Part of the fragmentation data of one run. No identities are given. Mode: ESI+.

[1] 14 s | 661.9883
142.945 = 5
185.042 = 6
196.953 = 4
203.050 = 7
214.964 = 5
232.973 = 4
274.985 = 6
298.982 = 3
316.996 = 25
335.005 = 7
365.106 = 100
366.112 = 9
479.048 = 19
480.059 = 6
485.064 = 3

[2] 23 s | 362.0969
85.030 = 5
97.029 = 4
98.975 = 3
116.984 = 2
127.037 = 13
128.985 = 2
145.049 = 7
152.022 = 3
155.026 = 4
158.992 = 3
161.024 = 2
177.007 = 3
182.996 = 2
185.041 = 34
189.007 = 4
191.036 = 8
200.043 = 7
201.005 = 4
203.052 = 100
219.017 = 8
237.028 = 4
243.016 = 2
261.027 = 9
279.037 = 6
291.039 = 2

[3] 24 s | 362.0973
85.029 = 4
98.975 = 3
109.030 = 2
115.041 = 3
127.037 = 20
145.049 = 7
146.024 = 6
155.029 = 3
158.994 = 7
170.033 = 5
170.994 = 4
177.006 = 4
182.033 = 6
185.043 = 22
189.006 = 6
191.037 = 5
200.045 = 8
201.007 = 7
203.052 = 100
204.053 = 3
207.019 = 3
219.017 = 11
237.026 = 3
243.014 = 3
261.029 = 10
279.038 = 5
291.037 = 3
321.051 = 2

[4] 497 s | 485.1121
225.060 = 4
485.114 = 100

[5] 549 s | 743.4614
148.996 = 45
184.073 = 100
465.235 = 7
595.470 = 9
596.471 = 5
599.500 = 5
617.456 = 27
618.454 = 10
740.430 = 7
743.466 = 23

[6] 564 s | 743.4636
148.997 = 66
184.072 = 100
465.234 = 4
595.471 = 15
596.475 = 12
603.533 = 7
604.533 = 6
617.452 = 45
618.460 = 25
619.445 = 5
743.462 = 56

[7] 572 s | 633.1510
223.058 = 1
224.065 = 1
225.046 = 2
227.039 = 1
281.048 = 1
283.049 = 1
285.007 = 1
286.011 = 1
287.005 = 1
298.079 = 1
299.063 = 2
300.062 = 2
301.062 = 4
302.062 = 1
355.071 = 2
356.071 = 2
357.069 = 4
358.061 = 2
359.030 = 1
360.034 = 1
361.021 = 1
371.099 = 1
373.103 = 2
633.150 = 100

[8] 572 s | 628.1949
73.047 = 9
149.044 = 4
167.054 = 6
207.031 = 6
223.061 = 46
224.065 = 16
225.043 = 27
226.041 = 7
227.043 = 4
266.997 = 5
281.049 = 17
283.044 = 4
285.010 = 39
286.010 = 10
287.007 = 6
297.084 = 9
298.087 = 4
299.061 = 54
300.062 = 14
301.060 = 6
304.022 = 4
305.016 = 4
341.016 = 5
342.022 = 4
355.070 = 100
356.070 = 40
357.067 = 22
359.025 = 21
360.026 = 16
361.029 = 4
371.103 = 24
372.107 = 8
373.085 = 13
429.089 = 10
430.094 = 5
445.125 = 4

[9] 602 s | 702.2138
149.042 = 15
167.052 = 8
184.887 = 9
203.055 = 7
223.064 = 45
224.063 = 16
225.043 = 13
267.000 = 11
281.050 = 13
282.049 = 6
285.009 = 34
286.008 = 6
297.083 = 7
299.063 = 48
300.063 = 13
341.015 = 12
342.014 = 6
355.068 = 100
356.069 = 21
357.068 = 15
359.025 = 55
360.027 = 11
361.024 = 11
365.102 = 22
371.102 = 37
372.094 = 8
373.100 = 7
429.091 = 16
430.084 = 10
431.089 = 9
445.139 = 7
601.513 = 6
603.546 = 7

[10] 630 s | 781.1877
184.072 = 68
185.073 = 3
223.064 = 4
284.816 = 4
299.060 = 4
356.073 = 6
357.069 = 5
359.030 = 4
361.036 = 3
595.469 = 3
781.188 = 100

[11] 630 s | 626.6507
190.899 = 12
476.002 = 5
476.995 = 6
478.992 = 6
541.009 = 21
559.016 = 7
560.019 = 6
622.046 = 5
623.031 = 100
624.036 = 63
625.039 = 9

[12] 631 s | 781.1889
184.073 = 69
223.059 = 4
224.064 = 3
284.814 = 4
285.015 = 4
299.062 = 4
301.061 = 4
355.069 = 7
356.067 = 4
357.069 = 6
359.029 = 4
595.467 = 4
781.186 = 100

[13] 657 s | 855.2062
190.901 = 9
223.060 = 4
281.052 = 3
286.014 = 3
300.060 = 5
301.063 = 5
343.015 = 3
355.070 = 14
356.068 = 12
357.067 = 14
359.027 = 8
360.028 = 6
361.023 = 5
371.099 = 5
372.101 = 4
373.103 = 4
374.104 = 4
429.085 = 6
685.541 = 10
855.207 = 100

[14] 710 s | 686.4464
158.962 = 5
439.374 = 3
670.791 = 5
671.456 = 4
686.449 = 100

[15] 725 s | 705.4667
158.962 = 10
216.923 = 6
226.950 = 16
690.461 = 9
705.462 = 100

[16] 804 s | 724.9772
537.920 = 3
582.020 = 4
583.028 = 3
602.023 = 6
637.951 = 4
681.961 = 9
683.958 = 4
701.961 = 100
702.965 = 10
703.962 = 43
704.964 = 5
705.982 = 3
711.959 = 12
713.957 = 7
724.977 = 6

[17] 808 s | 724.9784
582.005 = 6
602.024 = 4
622.025 = 4
637.943 = 4
681.956 = 14
683.953 = 5
701.959 = 100
702.962 = 19
703.959 = 50
704.956 = 8
711.958 = 13
713.953 = 5
724.970 = 5

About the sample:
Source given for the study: food metagenome
Mass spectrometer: maXis
Study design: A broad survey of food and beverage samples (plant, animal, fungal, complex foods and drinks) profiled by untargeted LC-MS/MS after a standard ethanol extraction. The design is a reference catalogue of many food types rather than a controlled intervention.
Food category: food_source_NOS
Method: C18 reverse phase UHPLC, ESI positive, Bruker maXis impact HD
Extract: ethanol-water (19:1)
Material: food
Setting: solid material, frozen
Dataset: GFOP - Food - Beverage - Data set 1
MassIVE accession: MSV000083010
